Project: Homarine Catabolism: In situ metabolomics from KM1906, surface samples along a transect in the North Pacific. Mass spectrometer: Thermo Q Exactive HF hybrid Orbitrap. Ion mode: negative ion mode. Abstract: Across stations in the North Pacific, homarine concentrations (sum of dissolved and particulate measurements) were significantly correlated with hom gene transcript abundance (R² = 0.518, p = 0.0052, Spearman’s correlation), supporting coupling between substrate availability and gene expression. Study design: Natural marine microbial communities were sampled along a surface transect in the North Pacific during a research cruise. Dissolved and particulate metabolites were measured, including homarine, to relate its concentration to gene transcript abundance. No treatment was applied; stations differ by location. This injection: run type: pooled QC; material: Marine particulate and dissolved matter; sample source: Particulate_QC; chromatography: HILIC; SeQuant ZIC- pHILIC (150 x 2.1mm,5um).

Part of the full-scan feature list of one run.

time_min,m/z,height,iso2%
18.47,61.018,1.7e5,-
18.47,214.934,6.2e4,-
18.47,136.948,3.9e4,-
18.48,98.966,7.1e4,-
18.50,107.035,4.0e5,-
18.50,66.009,1.2e5,-
18.50,133.051,6.4e4,-
18.51,227.010,9.9e4,-
18.54,117.018,6.9e4,-
18.56,318.858,1.6e5,-
18.56,115.003,3.8e4,-
18.57,151.039,4.3e4,-
18.59,178.915,1.8e5,-
18.59,340.828,7.6e4,-
18.59,206.163,5.7e4,-
18.59,141.966,5.3e4,-
18.60,212.017,9.3e4,-
18.63,189.078,7.0e4,-
18.63,358.838,6.1e4,-
18.65,198.955,1.2e5,-
18.66,215.083,5.3e4,-
18.66,228.051,5.1e4,-
18.66,114.935,5.0e4,-
18.71,214.933,7.2e4,-
18.71,76.997,6.3e4,-
18.73,146.024,6.0e4,-
18.74,227.202,5.0e4,-
18.76,115.003,5.1e4,-
18.76,143.071,4.4e4,-
18.77,116.949,8.6e4,-
18.77,164.939,6.7e4,-
18.77,112.998,6.3e4,-
18.77,107.049,5.4e4,-
18.79,61.001,1.5e5,-
18.79,283.630,5.7e4,-
18.79,87.008,5.2e4,-
18.80,173.977,7.6e4,-
18.80,311.169,5.4e4,-
18.82,165.019,6.2e4,-
18.82,94.992,5.4e4,-
18.83,237.124,5.3e4,-
18.85,111.936,5.4e4,-
18.85,151.039,5.3e4,-
18.86,212.132,9.0e4,-
18.88,92.024,3.4e5,-
18.88,161.046,9.1e4,-
18.88,177.078,8.9e4,-
18.88,172.062,6.8e4,-
18.89,195.947,7.0e4,-
18.89,272.884,6.7e4,-
18.89,93.019,6.4e4,-
18.89,200.986,4.7e4,-
18.89,230.967,4.7e4,-
18.91,63.961,5.6e4,-
18.91,155.946,4.7e4,-
18.92,80.011,5.9e4,-
18.95,164.939,6.4e4,-
18.95,180.958,6.3e4,-
18.95,325.185,6.1e4,-
18.95,238.949,5.7e4,-
18.97,117.018,7.3e4,-
18.98,134.986,3.8e4,-
19.00,272.925,7.8e4,-
19.01,157.011,8.6e4,-
19.03,165.019,7.0e4,-
19.03,166.952,5.1e4,-
19.04,162.967,6.7e4,-
19.04,258.921,6.3e4,-
19.06,214.081,3.6e5,-
19.06,80.011,6.4e4,-
19.06,165.078,6.1e4,-
19.06,111.936,4.3e4,-
19.07,122.035,2.0e5,-
19.07,107.024,1.4e5,-
19.07,227.010,1.0e5,-
19.07,117.928,6.0e4,-
19.07,228.050,3.8e4,-
19.09,110.035,1.7e5,-
19.09,94.004,7.3e4,-
19.12,263.912,5.6e4,-
19.12,158.047,4.9e4,-
19.12,103.039,4.4e4,-
19.13,61.001,2.2e5,-
19.13,61.037,5.2e4,-
19.15,98.024,1.3e5,-
19.15,195.947,7.4e4,-
19.15,100.039,4.8e4,-
19.16,122.035,2.8e5,-
19.16,123.055,2.3e5,-
19.16,98.966,7.5e4,-
19.16,178.061,6.6e4,-
19.18,188.954,7.3e4,-
19.19,219.175,7.4e4,-
19.19,135.067,4.5e4,-
19.21,172.007,6.1e4,-
19.22,158.925,5.8e4,-
19.22,63.961,5.5e4,-
19.22,135.030,4.7e4,-
19.24,173.083,1.1e5,-
19.24,112.998,8.0e4,-
19.24,84.019,7.6e4,-
19.24,110.024,7.2e4,-
19.24,133.059,6.6e4,-
19.24,135.035,6.2e4,-
19.25,249.970,4.7e4,-
19.27,125.035,1.7e5,-
19.27,138.066,1.4e5,-
19.27,114.019,1.2e5,-
19.27,69.008,1.2e5,-
19.27,113.035,8.8e4,-
19.27,192.951,8.8e4,-
19.27,123.019,7.5e4,-
19.27,151.062,5.0e4,-
19.27,134.986,3.9e4,-
19.28,311.169,4.0e4,-
19.31,118.941,6.4e4,-
19.31,134.984,4.4e4,-
19.34,283.630,5.1e4,-
19.34,152.035,4.2e4,-
19.34,158.017,4.1e4,-
19.36,61.001,1.4e5,-
19.38,205.073,5.7e4,-
19.38,136.979,5.7e4,-
19.38,71.013,5.6e4,-
19.38,141.966,5.2e4,-
19.38,116.019,4.8e4,-
19.39,158.047,7.6e4,-
19.39,80.011,6.0e4,-
19.39,237.124,4.2e4,-
19.41,136.051,4.0e5,-
19.41,92.024,3.9e5,-
19.41,166.062,9.3e4,-
19.41,100.039,6.7e4,-
19.41,165.041,6.0e4,-
19.41,195.947,5.3e4,-
19.42,166.952,5.7e4,-
19.42,141.030,5.0e4,-
19.42,110.024,3.7e4,-
19.44,227.013,1.1e5,-
19.44,107.037,6.6e4,-
19.45,180.958,7.2e4,-
19.45,156.056,6.2e4,-
19.45,238.949,5.2e4,-
19.47,124.051,2.2e5,-
19.47,152.046,1.4e5,-
19.47,137.035,1.1e5,-
19.47,165.078,8.1e4,-
19.47,165.019,6.9e4,-
19.47,72.992,5.7e4,-
19.47,118.941,5.4e4,-
19.47,134.986,5.1e4,-
19.50,214.081,3.9e5,-
19.50,173.977,7.6e4,-
19.50,183.067,6.2e4,-
19.51,149.046,1.5e5,-
19.51,135.030,8.2e4,-
19.51,116.949,6.0e4,-
19.51,215.068,6.0e4,-
19.51,172.007,3.9e4,-
19.53,118.040,3.5e5,-
19.53,171.067,3.3e5,-
19.53,130.040,3.2e5,-
19.53,157.051,3.1e5,-
19.53,159.067,2.8e5,-
19.53,133.051,2.8e5,-
19.53,90.009,2.1e5,-
19.53,93.008,1.9e5,-
19.53,162.067,1.9e5,-
19.53,147.067,1.8e5,-
19.53,160.051,1.7e5,-
19.53,133.040,1.6e5,-
19.53,144.056,1.5e5,-
19.53,173.046,1.3e5,-
19.53,190.073,1.2e5,-
19.53,116.024,1.2e5,-
19.53,184.062,1.2e5,-
19.53,216.089,1.1e5,-
19.53,174.067,9.4e4,-
19.53,151.062,5.8e4,-
19.53,195.906,5.6e4,-
19.53,159.030,5.3e4,-
19.54,105.045,2.9e5,-
19.54,186.078,1.8e5,-
19.54,177.078,1.4e5,-
19.54,150.030,1.0e5,-
19.54,146.035,9.4e4,-
19.54,146.072,9.1e4,-
19.54,89.013,5.9e4,-
19.54,71.013,5.8e4,-
19.54,61.027,5.8e4,-
19.56,134.035,3.5e5,-
19.56,81.045,2.9e5,-
19.56,94.004,1.1e5,-
19.56,185.083,7.9e4,-
19.56,135.055,7.7e4,-
19.56,200.094,6.7e4,-
19.56,191.093,6.6e4,-
19.57,195.947,7.0e4,-
19.57,151.039,6.6e4,-
19.59,98.035,8.1e4,-
19.59,161.083,6.9e4,-
19.59,98.966,6.6e4,-
19.59,110.024,6.0e4,-
19.59,325.184,4.7e4,-
19.60,227.011,1.1e5,-
19.60,258.921,7.3e4,-
19.60,193.073,5.8e4,-
19.60,92.959,4.4e4,-
19.62,140.046,9.5e4,-
19.62,212.241,7.2e4,-
19.63,61.017,3.9e5,-
19.63,211.912,2.0e5,-
19.63,61.018,1.5e5,-
19.63,283.630,5.3e4,-
19.63,238.949,5.3e4,-
19.65,142.962,6.4e4,-
19.66,227.202,3.6e4,-
19.68,120.056,3.5e5,-
19.68,121.051,3.4e5,-
19.68,175.062,2.5e5,-
19.68,172.062,1.4e5,-
19.68,196.062,9.8e4,-
19.68,127.050,8.7e4,-
19.68,96.056,8.3e4,-
19.68,80.011,7.3e4,-
19.68,107.049,4.2e4,-
19.69,212.132,8.5e4,-
19.69,146.024,5.0e4,-
19.71,119.060,6.6e4,-
19.72,94.029,9.3e4,-
19.72,311.169,6.5e4,-
19.72,61.036,5.5e4,-
19.75,107.024,3.6e5,-
19.75,108.019,3.1e5,-
19.75,65.997,3.1e5,-
19.75,82.040,2.9e5,-
19.75,107.043,2.8e5,-
19.75,95.024,2.8e5,-
19.75,150.066,2.8e5,-
19.75,110.035,2.7e5,-
19.75,86.024,2.4e5,-
19.75,98.024,2.1e5,-
19.75,189.078,1.9e5,-
19.75,111.019,1.8e5,-
19.75,121.040,1.8e5,-
19.75,97.040,1.8e5,-
19.75,111.055,1.8e5,-
19.75,161.046,1.7e5,-
19.75,99.019,1.6e5,-
19.75,67.029,1.5e5,-
19.75,96.008,1.4e5,-
19.75,202.073,1.4e5,-
19.75,119.024,1.4e5,-
19.75,108.056,1.2e5,-
19.75,134.071,1.1e5,-
19.75,84.019,1.0e5,-
19.75,104.024,9.6e4,-
19.75,138.030,9.5e4,-
19.75,123.019,9.2e4,-
19.75,94.992,9.2e4,-
19.75,161.082,8.8e4,-
19.75,179.057,8.5e4,-
19.75,112.039,7.9e4,-
19.75,178.061,7.5e4,-
19.75,117.019,7.0e4,-
19.75,72.992,6.9e4,-
19.75,100.039,6.2e4,-
19.75,132.019,6.1e4,-
19.75,169.051,6.1e4,-
19.75,203.936,5.6e4,-
19.75,88.003,4.1e4,-
19.77,187.062,1.7e5,-
19.77,113.035,9.9e4,-
19.77,116.019,3.8e4,-
19.80,164.046,1.2e5,-
19.80,76.997,6.5e4,-
19.80,123.901,5.9e4,-
19.80,108.039,4.4e4,-
19.81,141.966,6.2e4,-
19.81,196.946,4.9e4,-
19.83,198.078,1.1e5,-
19.84,112.998,5.9e4,-
19.84,272.884,5.7e4,-
19.86,63.961,4.2e4,-
19.87,87.008,7.7e4,-
19.87,109.941,6.0e4,-
19.89,212.132,8.3e4,-
19.89,283.630,5.9e4,-
19.89,92.966,4.8e4,-
19.89,151.039,4.8e4,-
19.90,180.958,6.0e4,-
19.90,61.009,6.0e4,-
19.90,61.036,5.7e4,-
19.90,195.906,5.2e4,-
19.90,165.040,5.0e4,-
19.90,134.985,4.6e4,-
19.92,196.946,6.9e4,-
19.92,258.921,6.4e4,-
19.93,215.083,5.5e4,-
19.95,129.055,7.0e4,-
19.95,116.949,4.0e4,-
19.98,123.901,7.1e4,-
19.98,92.959,6.1e4,-
19.98,173.977,5.6e4,-
19.98,115.003,4.3e4,-
19.99,116.019,4.3e4,-
20.01,133.051,1.0e5,-
20.01,61.037,5.8e4,-
20.02,311.169,4.1e4,-
20.04,82.040,8.5e4,-
20.05,165.019,7.3e4,-
20.07,206.163,4.3e4,-
20.08,146.024,5.9e4,-
20.08,152.035,5.6e4,-
20.13,118.040,2.0e5,-
20.14,93.018,8.3e4,-
20.14,71.013,6.1e4,-
20.14,136.939,5.7e4,-
20.14,173.977,5.6e4,-
20.14,136.979,5.1e4,-
20.16,214.081,4.1e5,-
20.16,87.044,2.4e5,-
20.16,129.091,1.9e5,-
20.16,195.947,6.1e4,-
20.16,94.029,4.3e4,-
20.17,61.017,3.3e5,-
20.17,184.938,8.1e4,-
20.17,114.019,6.5e4,-
20.17,117.928,5.0e4,-
20.19,124.051,7.8e4,-
20.19,142.962,7.7e4,-
20.19,138.066,7.2e4,-
20.19,99.019,7.1e4,-
20.19,63.961,6.1e4,-
20.19,180.958,4.8e4,-
20.21,227.016,1.2e5,-
20.21,263.912,5.5e4,-
20.21,258.921,5.2e4,-
20.22,131.035,2.4e5,-
20.22,90.009,1.4e5,-
20.22,119.024,8.8e4,-
20.22,138.914,8.1e4,-
20.22,177.078,7.5e4,-
20.22,121.040,6.6e4,-
20.22,220.945,6.2e4,-
20.22,172.062,6.1e4,-
20.24,141.966,5.9e4,-
20.24,151.039,4.5e4,-
20.25,156.000,1.2e5,-
20.25,230.967,7.7e4,-
20.25,135.035,6.4e4,-
20.27,145.051,2.1e5,-
20.27,157.051,1.4e5,-
20.27,162.067,8.9e4,-
20.27,186.078,8.7e4,-
20.27,161.046,5.7e4,-
20.27,92.966,4.3e4,-
20.28,109.941,7.4e4,-
20.30,96.008,7.8e4,-
20.30,174.974,7.5e4,-
20.31,238.892,7.3e4,-
20.31,61.027,6.3e4,-
20.31,112.985,5.5e4,-
20.31,123.970,5.0e4,-
20.33,76.997,7.1e4,-
20.33,115.003,3.5e4,-
20.34,116.949,6.9e4,-
20.34,117.018,5.3e4,-
20.36,92.049,2.1e5,-
20.36,112.998,6.7e4,-
20.37,87.044,2.4e5,-
20.37,212.017,8.8e4,-
20.37,80.011,7.8e4,-
20.37,249.970,4.2e4,-
20.40,166.952,6.3e4,-
20.42,61.018,2.5e5,-
20.42,186.078,8.3e4,-
20.42,137.035,6.9e4,-
20.42,189.078,6.2e4,-
20.43,156.000,1.4e5,-
20.43,212.241,8.9e4,-
20.43,142.962,6.8e4,-
20.43,157.086,3.8e4,-
20.45,219.175,9.7e4,-
20.45,195.906,5.9e4,-
20.46,168.948,4.5e4,-
20.49,117.928,4.8e4,-
20.49,107.049,4.2e4,-
20.51,227.015,9.7e4,-
20.51,195.947,7.1e4,-
20.51,238.949,5.0e4,-
20.52,90.009,8.3e4,-
20.54,136.939,5.7e4,-
20.54,94.029,5.4e4,-
20.54,98.966,3.8e4,-
20.55,61.017,3.4e5,-
20.55,211.912,2.3e5,-
20.55,212.235,1.5e5,-
20.55,174.954,6.7e4,-
20.57,94.963,1.4e5,-
